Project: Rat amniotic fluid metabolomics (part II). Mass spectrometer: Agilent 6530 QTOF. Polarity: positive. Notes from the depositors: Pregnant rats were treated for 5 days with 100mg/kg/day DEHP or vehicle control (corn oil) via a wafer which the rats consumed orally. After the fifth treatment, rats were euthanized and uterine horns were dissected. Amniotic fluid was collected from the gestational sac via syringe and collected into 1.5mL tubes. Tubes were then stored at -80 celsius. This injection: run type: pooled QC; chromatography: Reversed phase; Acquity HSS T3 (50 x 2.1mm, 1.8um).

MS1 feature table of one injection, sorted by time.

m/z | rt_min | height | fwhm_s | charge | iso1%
202.048 | 4.78 | 3.9e3 | 8 | - | -
129.979 | 4.78 | 2.7e3 | 4 | - | -
226.018 | 4.80 | 1.9e3 | 4 | - | -
105.034 | 4.80 | 1.9e3 | 7 | - | -
97.970 | 4.82 | 2.8e3 | 39 | - | -
110.009 | 4.83 | 4.8e3 | 95 | - | -
261.132 | 4.84 | 8.7e3 | 6 | 1 | 11
143.106 | 4.85 | 2.1e3 | 10 | - | -
190.050 | 4.86 | 4.6e3 | 10 | - | -
130.158 | 4.86 | 2.3e3 | 4 | - | -
149.004 | 4.86 | 2.1e3 | 21 | - | -
129.979 | 4.86 | 3.1e3 | 5 | - | -
228.064 | 4.91 | 9.4e3 | 5 | - | -
129.984 | 4.91 | 2.8e3 | 11 | - | -
229.064 | 4.92 | 4.5e3 | 5 | - | -
174.055 | 4.93 | 2.2e3 | 5 | - | -
143.034 | 4.94 | 2.1e3 | 29 | - | -
151.036 | 4.95 | 2.1e3 | 48 | - | -
157.058 | 4.96 | 1.9e3 | 8 | - | -
923.013 | 4.96 | 2.4e3 | 489 | - | -
184.993 | 4.96 | 2.0e3 | 8 | - | -
167.014 | 4.97 | 1.0e4 | 111 | - | -
144.000 | 4.97 | 3.0e3 | 11 | - | -
126.983 | 4.98 | 7.3e3 | 95 | - | -
234.134 | 4.99 | 8.0e3 | 8 | 1 | 18
256.116 | 4.99 | 4.0e3 | 8 | - | -
136.545 | 4.99 | 2.5e3 | 8 | - | -
241.108 | 4.99 | 2.1e3 | 5 | - | -
281.101 | 5.00 | 7.6e3 | 5 | - | -
277.132 | 5.01 | 4.2e3 | 4 | - | -
166.086 | 5.01 | 2.7e3 | 17 | - | -
143.996 | 5.02 | 2.8e3 | 11 | - | -
329.110 | 5.06 | 3.8e3 | 8 | 1 | 18
232.118 | 5.06 | 1.9e3 | 8 | - | -
130.003 | 5.06 | 2.0e3 | 6 | - | -
151.039 | 5.07 | 2.2e3 | 9 | - | -
158.003 | 5.08 | 5.5e3 | 126 | - | -
184.997 | 5.08 | 2.0e3 | 5 | - | -
158.998 | 5.10 | 2.6e3 | 33 | - | -
143.959 | 5.10 | 2.6e3 | 96 | - | -
